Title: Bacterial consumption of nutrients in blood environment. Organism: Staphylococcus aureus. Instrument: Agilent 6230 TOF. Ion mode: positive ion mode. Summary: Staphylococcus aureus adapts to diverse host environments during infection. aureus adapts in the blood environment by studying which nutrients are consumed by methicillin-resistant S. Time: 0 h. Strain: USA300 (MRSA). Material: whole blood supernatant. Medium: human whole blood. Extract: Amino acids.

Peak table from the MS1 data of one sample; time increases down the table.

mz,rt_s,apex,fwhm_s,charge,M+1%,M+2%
465.380,102,8.8e3,11,-,-,-
736.540,102,8.4e3,16,-,-,-
466.115,103,3.1e4,148,-,-,-
293.119,103,3.0e4,5,-,-,-
410.053,103,2.5e4,16,-,-,-
286.111,103,2.2e4,5,-,-,-
228.193,103,2.2e4,10,-,-,-
153.042,103,2.1e4,6,-,-,-
218.156,103,1.6e4,5,-,-,-
411.186,103,1.6e4,8,-,-,-
189.092,103,1.6e4,4,-,-,-
475.168,103,1.5e4,8,-,-,-
233.117,103,1.3e4,7,-,-,-
453.212,103,1.2e4,12,-,-,-
354.129,103,1.2e4,10,-,-,-
461.177,103,1.1e4,9,-,-,-
590.225,103,1.1e4,5,-,-,-
355.125,103,1.1e4,12,-,-,-
297.062,103,1.0e4,7,-,-,-
381.215,103,9.2e3,13,-,-,-
279.211,103,9.0e3,6,-,-,-
388.149,103,8.0e3,4,-,-,-
581.308,103,7.9e3,13,-,-,-
1172.521,103,7.9e3,14,-,-,-
512.417,103,7.9e3,6,-,-,-
670.207,103,7.9e3,7,-,-,-
170.115,103,7.8e3,9,-,-,-
319.151,103,7.7e3,8,-,-,-
210.066,104,4.5e4,7,-,-,-
384.348,104,2.6e4,14,-,-,-
350.329,104,2.2e4,34,-,-,-
424.354,104,2.2e4,4,-,-,-
377.329,104,1.8e4,25,1,38,-
380.341,104,1.3e4,30,-,-,-
462.215,104,1.2e4,11,-,-,-
478.206,104,1.2e4,6,-,-,-
395.358,104,1.1e4,12,-,-,-
421.354,104,9.9e3,12,-,-,-
468.390,104,9.7e3,8,-,-,-
377.186,104,9.6e3,5,-,-,-
476.308,104,7.7e3,8,-,-,-
275.126,105,3.0e4,4,-,-,-
337.071,105,1.3e4,4,-,-,-
540.318,105,1.2e4,9,-,-,-
496.415,105,8.1e3,6,-,-,-
401.170,106,4.0e4,9,-,-,-
258.112,106,1.7e4,5,-,-,-
614.138,106,9.7e3,10,-,-,-
783.497,106,8.8e3,14,-,-,-
1084.468,107,1.6e4,52,-,-,-
402.182,107,1.2e4,7,-,-,-
466.340,107,8.5e3,12,-,-,-
294.198,109,4.3e4,5,-,-,-
262.168,109,3.3e4,5,-,-,-
516.238,109,2.4e4,5,-,-,-
424.344,109,2.0e4,5,-,-,-
350.318,109,2.0e4,5,-,-,-
468.170,109,1.8e4,10,-,-,-
322.170,109,1.7e4,6,-,-,-
400.327,109,1.5e4,23,-,-,-
428.203,109,1.4e4,10,-,-,-
394.237,109,1.2e4,5,-,-,-
400.124,109,1.2e4,5,-,-,-
395.349,109,1.1e4,5,-,-,-
381.195,109,1.1e4,10,-,-,-
369.235,109,1.1e4,5,-,-,-
457.339,109,1.0e4,6,-,-,-
399.115,110,4.9e4,5,-,-,-
798.330,110,4.0e4,12,1,45,-
57.010,110,3.8e4,5,-,-,-
153.055,110,3.2e4,5,-,-,-
244.085,110,2.4e4,5,-,-,-
330.159,110,1.8e4,6,-,-,-
214.109,110,1.8e4,5,-,-,-
526.424,110,1.6e4,5,-,-,-
677.299,110,1.6e4,6,-,-,-
78.076,110,1.5e4,5,-,-,-
214.242,110,1.4e4,5,-,-,-
532.264,110,1.3e4,7,-,-,-
380.328,110,1.2e4,5,-,-,-
356.254,110,1.2e4,5,-,-,-
580.298,110,1.1e4,14,-,-,-
557.271,110,1.0e4,7,-,-,-
468.381,110,1.0e4,5,-,-,-
566.567,110,8.7e3,7,-,-,-
559.512,110,8.2e3,7,-,-,-
585.266,111,4.6e4,18,-,-,-
115.110,111,3.9e4,5,-,-,-
384.340,111,3.0e4,5,-,-,-
584.261,111,2.8e4,5,-,-,-
410.178,111,2.2e4,5,-,-,-
222.033,111,1.7e4,5,-,-,-
365.161,111,1.7e4,5,-,-,-
519.322,111,1.6e4,5,-,-,-
532.408,111,1.5e4,20,-,-,-
556.268,111,1.5e4,16,-,-,-
429.311,111,1.4e4,5,-,-,-
539.338,111,1.2e4,6,-,-,-
921.442,111,1.2e4,48,-,-,-
764.521,111,1.2e4,11,-,-,-
